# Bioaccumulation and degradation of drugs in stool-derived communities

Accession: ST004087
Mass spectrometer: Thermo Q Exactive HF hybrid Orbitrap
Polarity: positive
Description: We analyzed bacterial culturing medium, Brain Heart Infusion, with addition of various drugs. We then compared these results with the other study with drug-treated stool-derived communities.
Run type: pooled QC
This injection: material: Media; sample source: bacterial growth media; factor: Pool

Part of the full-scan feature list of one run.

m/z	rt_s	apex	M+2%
181.988	109	8.4e5	-
164.057	109	6.4e5	-
89.060	109	6.0e5	-
275.160	109	3.7e5	-
104.405	109	3.6e6	-
103.810	109	3.2e6	-
81.034	109	2.8e6	-
60.081	109	1.4e6	-
435.221	109	1.1e6	-
328.915	109	1.0e6	-
148.114	109	5.2e5	-
103.808	109	1.1e6	-
142.123	109	1.1e6	-
305.899	109	3.5e5	-
112.087	110	1.2e6	-
330.038	110	4.3e5	-
251.175	110	2.0e6	-
289.012	110	7.0e5	-
273.145	110	6.0e5	-
271.168	110	5.0e5	-
139.087	111	4.6e6	-
201.139	111	1.9e6	-
190.107	111	1.7e6	-
156.102	111	1.1e6	-
187.087	111	7.8e5	-
311.150	111	6.9e5	-
213.160	111	4.3e5	-
272.160	111	4.2e5	-
72.081	111	3.8e6	-
85.076	111	3.3e6	-
214.119	111	2.0e6	-
285.160	111	1.3e6	-
243.145	111	4.6e5	-
409.245	111	3.9e6	-
104.128	111	1.8e6	-
180.102	111	1.3e6	-
208.181	111	1.1e6	-
390.176	111	6.9e5	-
311.106	111	4.5e5	-
124.076	111	3.7e5	-
156.077	112	4.0e6	-
230.102	112	3.3e6	-
90.055	112	2.8e6	-
186.076	112	2.1e6	-
747.372	112	1.8e6	12
272.128	112	5.4e5	-
469.266	112	4.4e5	-
510.293	112	4.3e5	-
212.103	112	4.2e5	-
98.072	112	3.8e5	-
170.093	112	3.7e5	-
128.082	112	3.6e5	-
92.037	112	3.5e5	-
212.092	112	3.4e5	-
197.129	112	2.8e6	-
158.093	112	1.3e6	-
221.129	112	4.1e5	-
74.097	113	3.9e6	-
153.102	113	3.7e6	-
151.075	113	1.8e6	-
168.102	113	1.6e6	-
392.255	113	7.0e5	-
198.113	113	3.7e5	-
274.155	113	3.1e5	-
90.055	113	3.4e6	-
86.060	113	8.5e5	-
261.123	113	7.0e5	-
220.108	113	6.9e5	-
182.081	113	6.6e5	-
313.212	113	5.6e5	-
307.144	113	4.9e5	-
328.187	113	4.6e5	-
413.240	113	3.6e5	-
354.166	113	3.6e5	-
624.246	113	3.3e5	-
267.171	113	3.3e5	-
340.187	113	4.9e6	-
84.081	113	3.2e6	-
176.092	113	9.2e5	-
264.113	113	8.5e5	-
378.239	113	8.4e5	-
310.213	113	7.1e5	-
293.113	113	7.0e5	-
398.240	113	6.8e5	-
457.339	113	6.7e5	-
489.308	113	6.3e5	-
299.197	113	4.0e5	-
372.224	113	3.8e5	-
97.076	113	3.5e5	-
651.372	113	3.4e5	-
377.043	113	3.2e5	-
331.198	113	3.2e5	-
505.230	114	1.7e6	-
155.082	114	7.5e5	-
271.144	114	7.1e5	-
542.283	114	6.8e5	-
126.055	114	5.1e5	-
219.113	114	4.7e5	-
359.229	114	3.3e5	-
275.103	114	9.7e5	-
231.134	114	7.4e5	-
305.150	114	6.8e5	-
127.087	114	4.8e5	-
370.070	114	4.6e5	-
590.284	114	4.3e5	-
372.213	114	3.9e5	-
126.078	114	3.3e5	-
273.160	115	3.9e6	-
269.186	115	3.1e6	-
232.154	115	2.0e6	-
324.203	115	1.5e6	-
237.160	115	1.2e6	-
324.064	115	1.1e6	-
501.271	115	8.2e5	-
329.043	115	7.9e5	-
274.176	115	7.3e5	-
520.240	115	7.2e5	-
416.323	115	7.0e5	-
347.197	115	6.3e5	-
455.323	115	6.3e5	-
568.298	115	6.2e5	-
399.224	115	5.6e5	-
140.107	115	5.6e5	-
382.184	115	5.4e5	-
113.071	115	5.3e5	-
586.382	115	5.2e5	-
110.060	115	4.8e5	-
324.129	115	4.5e5	-
224.128	115	4.2e5	-
196.145	115	4.1e5	-
581.366	115	3.7e5	-
239.150	115	3.6e5	-
180.113	115	3.5e5	-
84.081	115	3.5e6	-
507.282	115	1.5e6	-
169.257	115	1.1e6	-
479.212	115	9.8e5	-
270.145	115	8.7e5	-
68.130	115	8.5e5	-
66.116	115	6.9e5	-
511.149	115	6.1e5	-
211.108	115	5.4e5	-
266.186	115	4.5e5	-
225.160	115	4.4e5	-
202.180	115	4.3e5	-
312.130	115	4.3e5	-
230.116	115	4.2e5	-
121.065	116	4.9e6	-
88.112	116	4.6e6	-
365.182	116	2.9e6	-
153.041	116	1.8e6	-
134.071	116	1.5e6	-
427.219	116	1.3e6	-
206.085	116	1.2e6	-
133.072	116	9.2e5	-
203.048	116	6.3e5	-
269.132	116	4.2e5	-
155.054	116	3.3e5	-
337.224	116	3.3e5	-
234.134	116	3.2e5	-
222.171	116	4.2e6	-
264.134	116	1.4e6	-
128.107	116	1.3e6	-
287.171	116	8.4e5	-
479.262	116	7.6e5	-
366.202	116	6.4e5	-
252.147	116	6.2e5	-
62.787	116	6.1e5	-
141.066	116	4.8e5	-
114.055	116	4.4e5	-
144.102	116	4.3e5	-
275.139	116	4.2e5	-
406.197	116	3.8e5	-
103.055	116	3.4e5	-
76.076	116	3.3e5	-
206.102	116	3.3e5	-
192.113	116	3.2e5	-
641.330	116	3.2e5	-
138.091	116	3.7e6	-
203.103	116	2.3e6	-
205.064	116	1.5e6	-
544.241	116	1.5e6	-
295.129	116	8.5e5	-
146.129	116	5.1e5	-
100.112	116	4.8e5	-
573.304	116	4.3e5	-
259.144	116	3.7e5	-
473.276	117	2.4e6	-
221.103	117	1.3e6	-
604.334	117	4.9e5	-
443.323	117	4.0e5	-
574.287	117	3.8e5	-
374.183	117	3.5e5	-
228.134	117	3.5e5	-
125.071	117	3.9e6	-
303.170	117	1.7e6	-
262.098	117	1.4e6	-
242.186	117	1.1e6	-
392.255	117	9.8e5	-
151.087	117	9.0e5	-
475.293	117	8.0e5	-
60.058	117	7.4e5	-
248.140	117	5.0e5	-
245.129	117	4.5e5	-
193.097	117	4.3e5	-
416.054	117	3.7e5	-
150.066	117	3.5e5	-
248.161	117	3.5e5	-
339.166	117	3.2e5	-
60.064	118	2.2e6	-
175.087	118	2.0e6	-
172.108	118	1.8e6	-
239.175	118	1.7e6	-
402.308	118	1.6e6	-
283.129	118	6.5e5	-
246.134	118	5.8e5	-
318.218	118	5.4e5	-
259.103	118	5.4e5	-
184.097	118	5.3e5	-
230.186	118	4.5e5	-
342.181	118	4.2e5	-
160.133	118	3.9e5	-
512.287	118	3.7e5	-
553.379	118	3.4e5	-
126.066	118	4.3e6	-
117.102	118	6.7e5	-
208.156	118	6.2e5	-
84.056	118	5.1e5	-
211.119	119	1.1e6	-
313.155	119	1.0e6	-
298.115	119	9.7e5	-
280.996	119	4.2e5	-
390.176	119	4.0e5	-
90.092	119	4.0e6	-
169.097	119	2.9e6	-
200.092	119	2.2e6	-
109.076	119	1.3e6	-
221.092	119	8.4e5	-
215.049	119	7.6e5	-
147.055	119	7.1e5	-
138.103	119	5.6e5	-
177.139	119	5.2e5	-
213.160	119	3.9e5	-
158.092	119	3.8e5	-
127.073	119	3.7e6	-
285.135	119	3.7e6	-
299.197	119	1.0e6	-
165.102	119	8.8e5	-
351.075	119	8.8e5	-
303.134	119	8.2e5	-
376.210	119	4.4e5	-
403.311	119	3.9e5	-
309.203	119	3.5e5	-
746.420	120	3.9e6	15
252.147	120	2.7e6	-
62.787	120	2.7e6	-
131.095	120	2.5e6	-
62.788	120	2.1e6	-
264.171	120	2.1e6	-
370.209	120	1.8e6	-
594.397	120	1.8e6	-
169.061	120	1.6e6	-
441.307	120	1.5e6	-
186.087	120	1.3e6	-
176.092	120	1.1e6	-
100.051	120	1.1e6	-
552.376	120	9.2e5	-
110.072	120	8.4e5	-
252.169	120	7.1e5	-
137.141	120	6.5e5	-
473.345	120	6.3e5	-
313.143	120	5.5e5	-
273.132	120	5.5e5	-
839.523	120	5.1e5	-
249.091	120	5.1e5	-
291.116	120	4.9e5	-
158.154	120	4.5e5	-
550.196	120	3.9e5	-
148.108	120	3.8e5	-
189.102	120	3.7e5	-
63.038	120	3.5e5	-
625.367	120	1.1e6	-
99.056	120	9.5e5	-
333.181	120	9.0e5	-
541.335	120	8.6e5	-
273.160	120	8.2e5	-
554.330	120	6.8e5	-
362.211	120	5.9e5	-
221.128	120	5.5e5	-
534.233	120	5.2e5	-
301.166	120	4.1e5	-
304.166	120	4.1e5	-
124.067	120	3.6e5	-
212.074	120	3.5e5	-
390.224	120	3.4e5	-
215.103	120	3.2e5	-
200.103	121	2.5e6	-
247.119	121	1.6e6	-
518.259	121	1.4e6	-
196.097	121	1.1e6	-
210.113	121	8.4e5	-
120.066	121	6.1e5	-
271.144	121	5.3e5	-
116.107	121	5.3e5	-
429.308	121	4.9e5	-
588.433	121	4.3e5	-
198.160	121	4.1e5	-
199.119	121	3.7e5	-
237.123	121	4.4e6	-
139.087	121	4.1e6	-
740.456	121	2.9e6	12
362.194	121	1.4e6	-
627.318	121	9.8e5	-
310.188	121	6.9e5	-
671.413	121	5.0e5	-
572.345	121	4.7e5	-
217.130	121	4.0e5	-
223.094	121	3.9e6	-
419.215	121	2.5e6	-
239.139	121	1.2e6	-
383.259	121	7.5e5	-
366.225	121	6.2e5	-
113.048	121	4.5e5	-
199.071	121	3.8e5	-
453.282	121	3.4e5	-
356.229	122	4.8e6	-
197.129	122	4.6e6	-
489.365	122	3.2e6	-
303.239	122	2.3e6	-
216.098	122	2.0e6	-
131.118	122	1.7e6	-
452.251	122	1.5e6	-
61.296	122	1.4e6	-
163.123	122	1.2e6	-
61.297	122	1.0e6	-
127.087	122	9.8e5	-
374.171	122	9.4e5	-
328.166	122	8.4e5	-
246.183	122	7.9e5	-
287.143	122	6.2e5	-
561.313	122	6.1e5	-
345.111	122	6.0e5	-
267.169	122	5.8e5	-
259.129	122	4.7e5	-
152.071	122	4.4e5	-
207.113	122	4.3e5	-
408.249	122	3.7e5	-
301.155	122	3.6e5	-
289.223	122	3.5e5	-
165.114	122	3.2e5	-
318.182	122	2.6e6	-
540.376	122	8.0e5	-
531.329	122	7.7e5	-
166.134	122	6.9e5	-
644.413	122	6.6e5	-
348.156	122	6.0e5	-
158.081	122	5.6e5	-
367.264	122	5.5e5	-
332.208	122	5.3e5	-
240.102	122	5.2e5	-
137.071	122	5.1e5	-
717.455	122	4.4e5	-
233.059	122	4.3e5	-
692.398	122	3.9e5	-
228.171	123	1.1e6	-
232.118	123	8.8e5	-
327.239	123	5.8e5	-
445.747	123	4.3e5	-
244.097	123	3.1e5	-
234.124	123	3.1e5	-
378.239	123	2.8e6	-
101.071	123	6.8e5	-
228.123	123	3.7e5	-
225.160	123	3.4e5	-
417.250	123	3.3e5	-
208.108	123	3.2e5	-
249.091	124	1.2e6	-
303.134	124	8.3e5	-
401.276	124	8.3e5	-
496.324	124	6.8e5	-
228.098	124	6.2e5	-
126.078	124	5.5e5	-
60.058	124	5.1e5	-
523.361	124	3.3e5	-
194.093	124	3.5e6	-
211.144	124	3.0e6	-
268.129	124	1.8e6	-
891.488	124	1.6e6	-
498.329	124	1.4e6	-
213.123	124	9.5e5	-
151.087	124	8.9e5	-
445.245	124	8.8e5	-
324.146	124	5.6e5	-
678.419	124	5.1e5	-
157.097	124	5.1e5	-
392.182	124	4.6e5	-
435.260	124	4.1e5	-
243.080	124	3.9e5	-
240.123	124	3.5e5	-
316.187	124	3.3e5	-
